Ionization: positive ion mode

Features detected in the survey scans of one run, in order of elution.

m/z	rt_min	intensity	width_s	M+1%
619.570	16.01	1.2e2	15	-
495.449	16.01	1.1e2	18	-
441.353	16.01	1.1e2	7	-
541.430	16.01	6.5e1	8	-
619.413	16.01	5.0e1	4	-
704.524	16.01	4.4e1	6	-
408.921	16.01	3.9e1	11	-
730.532	16.01	3.4e1	5	-
686.177	16.01	3.3e1	4	-
609.586	16.02	1.0e2	6	-
555.549	16.02	1.0e2	18	-
465.399	16.02	8.9e1	6	-
488.400	16.02	8.3e1	6	-
515.405	16.02	7.4e1	9	-
433.342	16.02	7.1e1	15	-
583.585	16.02	6.1e1	15	-
617.438	16.02	5.4e1	3	-
393.306	16.02	4.8e1	9	-
485.480	16.02	4.5e1	18	-
293.280	16.02	3.5e1	5	-
646.600	16.02	1.4e2	26	-
530.442	16.02	1.2e2	4	-
650.634	16.02	9.8e1	2	-
426.389	16.02	9.4e1	4	-
459.339	16.02	9.3e1	8	-
491.410	16.02	8.7e1	5	-
437.369	16.02	7.9e1	3	-
352.295	16.02	6.0e1	10	-
655.559	16.02	6.0e1	6	-
383.325	16.02	4.5e1	5	-
282.275	16.02	4.2e1	12	-
665.659	16.02	3.7e1	5	-
584.487	16.03	1.3e2	4	-
702.520	16.03	1.2e2	26	-
357.256	16.03	1.1e2	29	-
597.480	16.03	8.3e1	13	-
489.408	16.03	7.0e1	4	-
726.611	16.03	6.6e1	4	-
527.529	16.03	6.1e1	4	-
690.664	16.03	6.0e1	4	-
217.105	16.03	4.8e1	4	-
438.375	16.04	1.3e2	22	-
648.612	16.04	1.3e2	9	-
529.417	16.04	1.3e2	7	-
610.602	16.04	1.1e2	6	-
637.616	16.04	8.5e1	7	-
470.455	16.04	8.3e1	27	-
652.631	16.04	8.1e1	4	-
513.401	16.04	6.7e1	3	-
514.513	16.04	5.2e1	4	-
355.289	16.04	5.0e1	5	-
702.676	16.04	4.4e1	5	-
570.584	16.04	4.1e1	8	-
729.577	16.04	3.7e1	5	-
621.587	16.05	1.0e2	24	-
512.391	16.05	9.9e1	4	-
585.484	16.05	9.3e1	11	-
678.653	16.05	8.7e1	4	-
499.488	16.05	6.2e1	3	-
471.358	16.05	5.5e1	6	-
353.281	16.05	4.9e1	7	-
672.495	16.05	4.2e1	4	-
402.287	16.05	4.2e1	12	-
544.465	16.06	1.3e2	12	-
415.295	16.06	7.2e1	38	-
681.435	16.06	5.7e1	7	-
341.278	16.06	4.1e1	6	-
589.415	16.06	3.6e1	4	-
521.466	16.07	1.3e2	13	-
490.423	16.07	1.0e2	4	-
475.384	16.07	9.9e1	19	-
426.382	16.07	9.9e1	9	-
633.590	16.07	8.2e1	7	-
685.516	16.07	7.6e1	3	-
698.583	16.07	7.0e1	3	-
806.522	16.07	6.5e1	3	-
312.313	16.07	5.4e1	5	-
661.480	16.07	4.5e1	5	-
718.698	16.07	3.4e1	4	-
558.483	16.08	1.2e2	5	-
533.466	16.08	1.1e2	22	-
660.617	16.08	1.1e2	22	-
423.350	16.08	1.1e2	6	-
477.397	16.08	1.0e2	17	-
517.426	16.08	9.6e1	14	-
449.372	16.08	9.2e1	7	-
583.572	16.08	7.1e1	4	-
502.413	16.08	7.1e1	3	-
140.996	16.08	6.5e1	5	-
811.470	16.08	5.2e1	5	71
509.468	16.08	1.3e2	5	-
443.331	16.08	9.9e1	12	-
649.617	16.08	7.3e1	6	-
712.610	16.08	6.2e1	10	-
744.535	16.08	5.0e1	3	-
689.650	16.08	4.2e1	5	-
628.549	16.09	1.4e2	4	-
544.460	16.09	1.1e2	6	-
391.282	16.09	9.5e1	13	-
587.512	16.09	8.8e1	6	-
436.373	16.09	8.8e1	7	-
654.574	16.09	7.6e1	5	-
647.605	16.09	7.2e1	18	-
284.294	16.09	6.8e1	8	-
365.282	16.09	5.9e1	25	-
472.373	16.09	4.8e1	6	-
351.266	16.09	4.1e1	6	-
477.404	16.10	1.0e2	5	-
451.383	16.10	9.8e1	22	-
491.418	16.10	9.0e1	9	-
541.419	16.10	7.6e1	8	-
514.413	16.10	6.3e1	3	-
570.577	16.10	6.3e1	16	-
419.323	16.10	5.9e1	9	-
597.590	16.10	5.8e1	4	-
434.363	16.10	5.3e1	13	-
707.462	16.10	5.1e1	4	-
349.276	16.10	4.6e1	5	-
141.957	16.10	3.7e1	4	-
730.683	16.10	3.4e1	4	-
648.616	16.11	1.3e2	6	-
410.339	16.11	1.3e2	5	-
642.548	16.11	1.2e2	5	64
595.574	16.11	1.1e2	14	-
635.597	16.11	8.6e1	3	-
467.418	16.11	8.4e1	4	-
664.649	16.11	8.4e1	4	-
515.403	16.11	7.2e1	3	-
140.997	16.11	7.0e1	17	-
527.518	16.11	5.7e1	12	-
368.304	16.11	5.4e1	16	-
499.498	16.11	5.2e1	4	-
486.482	16.11	4.7e1	10	-
747.533	16.11	4.6e1	10	-
467.336	16.11	4.3e1	4	-
704.486	16.11	4.1e1	3	-
464.405	16.12	1.0e2	57	-
516.433	16.12	9.7e1	12	-
399.310	16.12	8.7e1	4	-
448.371	16.12	8.0e1	20	-
703.524	16.12	6.5e1	14	-
455.353	16.12	6.3e1	3	-
291.247	16.12	5.7e1	18	-
427.384	16.12	5.6e1	4	-
535.483	16.13	1.3e2	11	-
624.616	16.13	1.3e2	9	-
547.481	16.13	1.2e2	25	-
453.397	16.13	9.8e1	16	-
499.383	16.13	8.6e1	7	-
540.411	16.13	7.0e1	10	-
457.346	16.13	5.7e1	2	-
514.521	16.13	5.1e1	12	-
717.536	16.13	5.0e1	8	-
363.263	16.13	4.9e1	6	-
680.681	16.13	4.6e1	3	-
603.541	16.13	1.2e2	18	-
660.608	16.13	1.1e2	12	-
557.443	16.13	1.1e2	12	-
690.659	16.13	7.8e1	4	49
499.391	16.13	7.6e1	4	-
513.508	16.13	7.6e1	8	-
702.654	16.13	5.6e1	3	-
716.526	16.13	4.9e1	9	-
442.419	16.13	4.7e1	3	-
689.503	16.13	3.8e1	6	-
543.436	16.14	9.1e1	5	-
501.397	16.14	8.5e1	4	-
397.336	16.14	5.4e1	7	-
628.468	16.14	5.2e1	4	-
575.393	16.14	5.2e1	4	-
428.399	16.14	3.8e1	5	-
387.267	16.14	3.4e1	3	-
445.316	16.15	1.3e2	22	-
644.590	16.15	1.2e2	4	-
490.417	16.15	1.1e2	14	-
366.308	16.15	1.0e2	20	-
555.541	16.15	9.9e1	8	-
479.417	16.15	9.4e1	9	-
676.637	16.15	9.2e1	6	-
473.349	16.15	8.3e1	4	-
422.358	16.15	8.0e1	3	-
394.332	16.15	7.2e1	11	-
568.461	16.15	6.8e1	4	-
707.479	16.15	6.3e1	3	-
704.673	16.15	5.8e1	10	-
581.558	16.16	1.4e2	39	-
452.396	16.16	1.2e2	11	-
626.541	16.16	1.1e2	5	-
459.337	16.16	8.9e1	6	-
527.421	16.16	8.6e1	7	-
436.367	16.16	8.2e1	5	-
367.304	16.16	7.2e1	7	-
569.573	16.16	7.2e1	6	-
408.349	16.16	6.4e1	13	-
655.563	16.16	6.1e1	3	-
726.637	16.16	5.2e1	5	-
665.624	16.16	5.1e1	4	-
660.455	16.16	5.0e1	4	-
838.537	16.16	5.0e1	5	79
389.277	16.16	4.0e1	8	-
644.581	16.17	1.2e2	23	-
610.604	16.17	1.1e2	8	-
497.471	16.17	1.0e2	5	-
555.551	16.17	7.9e1	6	-
541.426	16.17	7.3e1	7	-
460.367	16.17	7.2e1	9	-
310.309	16.17	6.9e1	5	-
687.531	16.17	6.7e1	6	-
102.084	16.17	6.2e1	5	-
555.439	16.17	5.9e1	7	-
680.594	16.17	5.3e1	3	-
688.477	16.17	3.6e1	5	-
518.456	16.18	1.4e2	5	-
547.470	16.18	1.3e2	8	-
607.573	16.18	1.2e2	6	-
487.364	16.18	1.1e2	8	-
380.317	16.18	9.8e1	26	-
631.572	16.18	8.5e1	6	-
465.325	16.18	7.2e1	9	-
319.290	16.18	6.7e1	5	-
669.558	16.18	6.6e1	4	-
619.429	16.18	5.1e1	4	-
536.154	16.18	3.7e1	9	-
558.478	16.19	1.2e2	6	-
519.449	16.19	1.1e2	14	-
573.401	16.19	1.0e2	6	-
447.350	16.19	1.0e2	5	-
443.330	16.19	8.5e1	5	-
686.630	16.19	7.4e1	14	-
421.338	16.19	7.0e1	3	-
700.529	16.19	5.7e1	4	-
700.645	16.19	5.2e1	7	-
486.493	16.19	3.9e1	4	-
542.428	16.19	1.4e2	5	-
535.474	16.19	1.2e2	7	-
556.435	16.19	1.2e2	3	-
379.296	16.19	1.1e2	22	-
613.518	16.19	9.8e1	6	-
609.585	16.19	9.8e1	8	-
439.376	16.19	8.1e1	17	-
313.233	16.19	6.4e1	43	-
598.612	16.19	4.6e1	5	-
402.283	16.19	4.4e1	11	-
466.416	16.20	1.3e2	5	-
596.592	16.20	1.3e2	8	-
498.389	16.20	1.3e2	11	-
584.475	16.20	1.3e2	13	-
472.373	16.20	5.9e1	5	-
499.488	16.20	5.6e1	4	-
716.668	16.20	4.3e1	6	-
731.536	16.20	4.1e1	5	-
322.286	16.20	3.8e1	11	-
539.510	16.21	1.3e2	4	-
357.255	16.21	1.2e2	15	31
521.465	16.21	1.2e2	12	-
544.469	16.21	1.1e2	7	-
642.565	16.21	1.0e2	9	-
607.583	16.21	1.0e2	6	-
624.619	16.21	9.9e1	6	-
505.429	16.21	9.2e1	9	-
599.498	16.21	8.8e1	4	-
515.412	16.21	7.4e1	10	-
471.351	16.21	6.1e1	8	-
217.103	16.21	6.0e1	13	-
663.634	16.21	5.8e1	7	-
528.537	16.21	5.0e1	16	-
407.334	16.21	4.1e1	4	-
452.394	16.22	1.1e2	7	-
423.346	16.22	1.1e2	7	-
491.410	16.22	1.1e2	8	-
505.435	16.22	1.0e2	11	-
467.415	16.22	8.8e1	3	-
666.638	16.22	8.8e1	7	-
502.410	16.22	7.8e1	7	-
690.655	16.22	7.7e1	8	-
399.288	16.22	7.4e1	5	-
446.334	16.22	7.1e1	5	-
426.386	16.22	7.0e1	9	-
514.417	16.22	6.9e1	7	-
511.390	16.22	5.9e1	4	-
338.335	16.22	5.5e1	22	-
363.279	16.22	5.1e1	6	-
704.682	16.22	4.9e1	9	-
282.274	16.22	3.8e1	4	-
563.512	16.23	1.3e2	20	-
498.489	16.23	1.3e2	10	-
664.638	16.23	1.1e2	9	-
463.376	16.23	1.1e2	8	-
589.525	16.23	1.0e2	5	-
585.487	16.23	9.9e1	3	-
479.417	16.23	9.5e1	9	-
447.354	16.23	9.0e1	9	-
569.560	16.23	8.6e1	6	-
411.348	16.23	7.4e1	10	-
460.355	16.23	7.0e1	4	-
500.494	16.23	5.1e1	9	-
660.468	16.23	5.0e1	6	-
790.559	16.23	4.9e1	7	-
389.274	16.23	4.1e1	5	-
215.123	16.23	4.0e1	11	-
795.527	16.23	3.9e1	6	-
512.399	16.24	1.3e2	37	-
503.403	16.24	1.1e2	4	-
559.478	16.24	9.6e1	8	-
423.351	16.24	9.3e1	7	-
674.626	16.24	9.0e1	6	63
527.413	16.24	8.0e1	4	-
573.504	16.24	7.7e1	5	-
354.284	16.24	6.0e1	26	-
429.308	16.24	5.9e1	13	-
790.577	16.24	5.8e1	7	-
663.435	16.24	5.3e1	4	-
444.336	16.24	5.3e1	7	-
349.284	16.24	5.0e1	9	-
427.384	16.24	4.3e1	5	-
420.345	16.24	4.2e1	12	-
195.122	16.24	3.5e1	7	-
634.594	16.24	1.4e2	4	-
543.430	16.24	1.0e2	6	-
545.457	16.24	1.0e2	26	-
557.446	16.24	9.9e1	9	-
455.382	16.24	9.8e1	5	-
661.599	16.24	8.4e1	5	-
453.393	16.24	8.2e1	9	-
461.371	16.24	7.9e1	4	-
501.385	16.24	7.9e1	7	-
448.366	16.24	7.8e1	6	-
470.458	16.24	6.5e1	5	-
465.331	16.24	5.3e1	4	-
617.447	16.24	5.1e1	7	-
392.308	16.24	5.1e1	5	-
630.179	16.25	1.1e2	3	-
660.620	16.25	1.0e2	16	-
575.513	16.25	1.0e2	3	-
447.349	16.25	9.8e1	4	-
654.554	16.25	6.8e1	5	-
688.646	16.25	6.8e1	8	-
698.612	16.25	6.7e1	4	-
682.607	16.25	6.1e1	3	-
456.436	16.25	5.5e1	4	-
730.672	16.25	4.7e1	6	-
382.329	16.25	3.5e1	7	-
532.465	16.26	1.4e2	47	-
539.516	16.26	1.2e2	8	-
619.571	16.26	1.0e2	5	-
670.579	16.26	9.6e1	12	-
642.195	16.26	8.5e1	2	-
435.357	16.26	8.5e1	17	-
473.353	16.26	8.0e1	6	-
465.400	16.26	7.8e1	10	-
488.397	16.26	7.4e1	4	-
489.397	16.26	7.2e1	4	-
421.343	16.26	6.6e1	36	-
433.339	16.26	5.7e1	12	-
186.982	16.26	5.2e1	21	-
284.908	16.26	4.4e1	5	-
403.297	16.26	3.9e1	5	-
596.583	16.27	1.4e2	9	-
549.501	16.27	1.3e2	8	-
697.417	16.27	1.3e2	5	-
577.534	16.27	1.1e2	6	-
516.424	16.27	9.2e1	3	-
437.363	16.27	8.7e1	4	-
640.559	16.27	8.0e1	4	-
415.288	16.27	6.4e1	8	-
651.625	16.27	5.8e1	4	-
499.491	16.27	4.8e1	4	-
625.614	16.27	4.8e1	4	-
724.623	16.27	4.6e1	3	-
457.345	16.27	4.2e1	4	-
461.259	16.27	3.9e1	3	-
424.359	16.28	1.3e2	24	-
498.383	16.28	1.3e2	27	-
646.607	16.28	1.2e2	4	-
591.552	16.28	1.2e2	4	-
595.563	16.28	1.1e2	5	-
504.435	16.28	9.8e1	2	-
544.459	16.28	9.5e1	4	-
599.506	16.28	8.7e1	10	-
513.397	16.28	8.6e1	6	-
459.336	16.28	8.3e1	6	-
499.380	16.28	8.0e1	5	-
486.386	16.28	6.1e1	5	-
659.608	16.28	4.5e1	6	-
485.374	16.29	1.3e2	11	-
569.566	16.29	8.3e1	5	-
601.516	16.29	7.8e1	5	-
393.313	16.29	6.1e1	16	-
688.657	16.29	5.5e1	5	-
460.373	16.29	4.3e1	7	-
526.524	16.30	1.2e2	6	-
645.234	16.30	1.1e2	4	-
478.424	16.30	1.0e2	7	-
527.423	16.30	7.9e1	3	-
555.550	16.30	7.7e1	17	-
541.535	16.30	6.2e1	11	-
663.202	16.30	1.3e2	6	-
678.263	16.30	1.1e2	4	-
646.261	16.30	9.2e1	4	60
964.677	16.30	8.6e1	3	-
